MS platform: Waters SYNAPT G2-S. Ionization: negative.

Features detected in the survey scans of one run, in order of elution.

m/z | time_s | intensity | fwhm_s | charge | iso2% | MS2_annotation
342.942 | 37 | 2.0e3 | 25 | - | - |
165.040 | 42 | 6.3e4 | 20 | - | - |
117.019 | 42 | 2.9e3 | 20 | - | - |
352.855 | 42 | 1.7e3 | 15 | - | - |
154.062 | 42 | 1.5e3 | 22 | - | - |
145.061 | 42 | 1.2e3 | 24 | - | - |
254.981 | 46 | 2.1e4 | 12 | - | - |
205.035 | 46 | 7.6e3 | 12 | - | - |
260.873 | 46 | 6.6e3 | 17 | - | - |
134.895 | 46 | 2.2e3 | 20 | - | - |
191.020 | 51 | 7.6e5 | 17 | 1 | - | Citric acid, C6H8O7 [M-H]-
111.009 | 51 | 3.9e5 | 13 | - | - |
167.021 | 51 | 1.8e5 | 13 | - | - |
173.009 | 51 | 5.2e4 | 13 | 1 | - |
173.986 | 51 | 5.1e4 | 13 | - | - |
129.019 | 51 | 4.4e4 | 17 | 1 | - |
147.030 | 51 | 5.9e3 | 17 | - | - |
175.024 | 51 | 4.5e3 | 17 | - | - |
154.999 | 51 | 3.9e3 | 17 | - | - |
268.995 | 51 | 3.7e3 | 12 | - | - |
125.024 | 51 | 3.6e3 | 20 | - | - |
142.051 | 51 | 2.9e3 | 17 | - | - |
216.033 | 51 | 2.7e3 | 17 | - | - |
133.050 | 51 | 2.6e3 | 17 | - | - |
288.987 | 51 | 1.7e3 | 13 | - | - |
190.018 | 51 | 1.5e3 | 13 | - | - |
216.909 | 54 | 4.5e4 | 20 | - | - |
286.970 | 54 | 1.1e4 | 17 | - | - |
209.056 | 54 | 4.7e3 | 15 | - | - |
194.960 | 54 | 3.1e3 | 12 | - | - |
243.062 | 54 | 2.2e3 | 17 | - | - |
247.838 | 54 | 1.8e3 | 20 | - | - |
234.992 | 54 | 1.6e3 | 12 | - | - |
389.770 | 54 | 1.6e3 | 17 | - | - |
405.028 | 59 | 2.5e4 | 15 | 1 | - |
310.969 | 59 | 2.1e4 | 15 | 1 | 5 |
435.957 | 59 | 7.0e3 | 15 | - | - |
188.987 | 59 | 3.7e3 | 12 | - | - |
363.880 | 59 | 2.6e3 | 16 | - | - |
421.000 | 59 | 2.5e3 | 15 | - | - |
341.899 | 59 | 2.3e3 | 15 | - | - |
151.887 | 59 | 1.3e3 | 15 | - | - |
332.951 | 63 | 1.3e4 | 20 | 1 | - |
452.901 | 63 | 3.2e3 | 16 | - | - |
354.933 | 63 | 2.2e3 | 16 | - | - |
442.005 | 63 | 1.8e3 | 23 | - | - |
199.941 | 63 | 1.7e3 | 20 | - | - |
151.026 | 63 | 1.3e3 | 20 | - | - |
280.990 | 63 | 1.2e3 | 20 | - | - |
128.035 | 66 | 4.5e3 | 15 | - | - |
387.018 | 66 | 2.9e3 | 12 | - | - |
347.947 | 66 | 2.1e3 | 15 | - | - |
408.999 | 66 | 1.4e3 | 15 | - | - |
343.027 | 66 | 1.3e3 | 23 | - | - |
227.997 | 71 | 5.3e4 | 20 | 1 | 4 | C8H6NO5S-
222.992 | 71 | 1.5e4 | 16 | - | - |
189.040 | 71 | 7.6e3 | 13 | - | - |
302.051 | 71 | 4.3e3 | 13 | - | - |
240.051 | 71 | 4.1e3 | 20 | - | - |
342.043 | 71 | 3.5e3 | 16 | - | - |
148.040 | 71 | 3.1e3 | 20 | - | - |
180.066 | 71 | 2.8e3 | 13 | 1 | - |
365.135 | 71 | 2.4e3 | 20 | 1 | - |
220.976 | 71 | 1.8e3 | 16 | - | - |
359.098 | 71 | 1.6e3 | 13 | - | - |
260.023 | 74 | 5.4e4 | 16 | - | - | C9H10NO6S-
282.005 | 74 | 1.6e4 | 12 | - | - |
214.018 | 74 | 1.1e4 | 16 | - | - |
221.067 | 74 | 7.9e3 | 16 | - | - |
218.997 | 74 | 7.4e3 | 21 | - | - |
190.965 | 74 | 3.2e3 | 16 | - | - |
301.056 | 74 | 2.8e3 | 21 | - | - |
157.014 | 74 | 2.5e3 | 16 | - | - |
117.019 | 74 | 2.2e3 | 12 | - | - |
176.980 | 74 | 2.0e3 | 16 | - | - |
289.056 | 74 | 1.3e3 | 16 | - | - |
192.981 | 79 | 1.7e4 | 13 | - | - |
225.063 | 79 | 1.1e4 | 16 | 1 | - |
197.068 | 79 | 1.1e4 | 16 | - | - | C7H9N4O3-
263.023 | 79 | 4.7e3 | 16 | - | - |
183.051 | 79 | 1.8e3 | 28 | - | - |
258.044 | 82 | 6.8e3 | 16 | - | - |
191.002 | 82 | 4.7e3 | 16 | - | - |
205.035 | 82 | 1.7e3 | 16 | - | - |
343.066 | 82 | 1.5e3 | 23 | - | - |
365.047 | 82 | 1.4e3 | 23 | - | - |
324.071 | 87 | 3.7e4 | 15 | 1 | 3 |
188.002 | 87 | 2.0e4 | 15 | 1 | - |
232.028 | 87 | 9.3e3 | 15 | - | - | C8H10NO5S-
392.058 | 87 | 4.1e3 | 15 | - | - |
167.035 | 87 | 3.7e3 | 15 | - | - |
188.986 | 87 | 3.5e3 | 20 | - | - |
444.021 | 87 | 2.9e3 | 20 | - | - |
161.045 | 87 | 2.9e3 | 15 | - | - |
328.044 | 87 | 2.8e3 | 15 | - | - |
346.053 | 87 | 2.4e3 | 15 | - | - |
382.029 | 87 | 1.5e3 | 20 | - | - |
133.050 | 87 | 1.3e3 | 15 | - | - |
216.033 | 87 | 1.2e3 | 15 | - | - |
142.051 | 91 | 6.3e3 | 16 | - | - |
280.027 | 91 | 2.7e3 | 12 | - | - |
202.017 | 91 | 2.5e3 | 20 | - | - |
163.061 | 91 | 1.4e3 | 15 | - | - |
182.045 | 94 | 1.7e4 | 12 | - | - |
204.981 | 94 | 1.3e4 | 15 | 1 | - |
138.056 | 94 | 9.4e3 | 12 | - | - |
180.052 | 94 | 8.6e3 | 12 | - | - |
197.045 | 94 | 7.8e3 | 15 | - | - |
215.103 | 94 | 7.7e3 | 15 | - | - |
319.065 | 94 | 6.4e3 | 12 | - | - |
230.048 | 94 | 4.9e3 | 15 | - | - |
144.066 | 94 | 2.5e3 | 16 | - | - |
103.040 | 94 | 1.4e3 | 28 | - | - |
174.956 | 94 | 1.3e3 | 45 | - | - |
265.031 | 94 | 1.2e3 | 25 | - | - |
383.118 | 99 | 1.9e4 | 12 | 1 | - |
258.007 | 99 | 1.6e4 | 20 | 1 | 6 | C9H8NO6S-
219.077 | 99 | 3.3e3 | 16 | - | - |
405.100 | 99 | 2.7e3 | 16 | - | - |
382.099 | 99 | 2.1e3 | 36 | - | - |
234.991 | 99 | 2.0e3 | 16 | - | - |
164.071 | 99 | 2.0e3 | 20 | - | - |
181.036 | 102 | 2.3e5 | 13 | - | - |
138.030 | 102 | 1.2e4 | 21 | - | - |
355.088 | 102 | 2.8e3 | 20 | 1 | - |
198.077 | 102 | 1.5e3 | 28 | - | - |
317.051 | 102 | 1.3e3 | 25 | - | - |
165.041 | 107 | 1.4e5 | 20 | - | - |
197.067 | 107 | 2.9e4 | 12 | - | - |
264.053 | 107 | 1.1e4 | 17 | - | - |
270.109 | 107 | 7.0e3 | 17 | - | - |
310.114 | 107 | 5.4e3 | 21 | - | - |
147.066 | 107 | 5.1e3 | 17 | - | - |
315.071 | 107 | 2.8e3 | 41 | - | - |
141.019 | 107 | 1.5e3 | 17 | - | - |
329.050 | 107 | 1.3e3 | 17 | - | - |
227.997 | 111 | 1.3e5 | 17 | 1 | 4 | C8H6NO5S-
338.087 | 111 | 1.1e5 | 25 | - | - |
301.055 | 111 | 5.9e3 | 20 | - | - |
241.976 | 111 | 4.9e3 | 13 | - | - |
220.976 | 111 | 4.0e3 | 17 | - | - |
245.114 | 111 | 3.9e3 | 20 | - | - |
229.070 | 111 | 1.5e3 | 17 | - | - |
164.035 | 111 | 1.4e3 | 29 | - | - |
195.052 | 115 | 1.3e5 | 12 | - | - | C7H7N4O3-
274.002 | 115 | 1.2e5 | 16 | 1 | - | C9H8NO7S-
303.072 | 115 | 5.9e4 | 12 | - | - |
357.082 | 115 | 2.4e4 | 16 | - | - |
211.083 | 115 | 2.2e4 | 12 | - | - |
377.144 | 115 | 1.7e4 | 20 | - | - |
232.976 | 115 | 1.2e4 | 16 | - | - |
148.040 | 115 | 1.0e4 | 16 | - | - |
278.070 | 115 | 7.7e3 | 12 | - | - |
329.087 | 115 | 6.5e3 | 24 | - | - |
153.019 | 115 | 4.0e3 | 16 | - | - |
341.050 | 115 | 3.0e3 | 24 | - | - |
161.046 | 115 | 3.0e3 | 12 | - | - |
131.035 | 115 | 2.9e3 | 16 | - | - |
249.007 | 115 | 2.2e3 | 20 | - | - |
366.082 | 115 | 1.8e3 | 20 | - | - |
443.117 | 115 | 1.6e3 | 41 | - | - |
370.078 | 119 | 9.5e5 | 12 | - | - | C15H16NO10-
324.072 | 119 | 1.7e5 | 12 | - | - | C14H14NO8-
218.997 | 119 | 8.2e4 | 12 | - | - |
246.992 | 119 | 4.8e4 | 12 | - | - |
162.056 | 119 | 3.2e4 | 17 | - | - |
343.067 | 119 | 1.5e4 | 12 | - | - |
167.035 | 119 | 1.4e4 | 17 | - | - |
147.033 | 119 | 1.1e4 | 20 | - | - |
125.024 | 119 | 1.1e4 | 12 | - | - |
193.035 | 119 | 7.6e3 | 17 | - | - |
246.008 | 119 | 4.8e3 | 16 | - | - |
146.025 | 119 | 2.6e3 | 16 | - | - |
277.039 | 119 | 2.2e3 | 25 | - | - |
389.108 | 119 | 1.7e3 | 25 | - | - |
415.087 | 119 | 1.5e3 | 12 | - | - |
355.065 | 119 | 1.4e3 | 29 | - | - |
194.046 | 123 | 3.2e5 | 12 | - | - |
375.130 | 123 | 2.5e5 | 16 | 1 | - | C16H23O10-
150.056 | 123 | 1.0e5 | 12 | 1 | - | C8H8NO2-
137.025 | 123 | 7.6e4 | 16 | - | - |
230.997 | 123 | 7.4e4 | 17 | - | - |
361.150 | 123 | 7.2e4 | 16 | 1 | - |
204.981 | 123 | 3.3e4 | 12 | - | - |
356.098 | 123 | 2.5e4 | 12 | - | - |
233.012 | 123 | 2.4e4 | 17 | - | - |
224.057 | 123 | 1.5e4 | 20 | - | - |
363.165 | 123 | 1.4e4 | 16 | 1 | - |
413.108 | 123 | 1.2e4 | 16 | - | - |
258.992 | 123 | 1.2e4 | 32 | - | - |
111.009 | 123 | 1.1e4 | 16 | - | - |
227.104 | 123 | 1.1e4 | 12 | - | - |
397.112 | 123 | 1.0e4 | 20 | 1 | - |
543.134 | 123 | 6.8e3 | 20 | 1 | - |
426.104 | 123 | 5.2e3 | 29 | - | - |
399.093 | 123 | 3.9e3 | 32 | - | - |
324.115 | 123 | 3.1e3 | 24 | - | - |
271.082 | 123 | 3.1e3 | 12 | - | - |
162.022 | 123 | 2.8e3 | 34 | - | - |
187.061 | 123 | 2.7e3 | 24 | - | - |
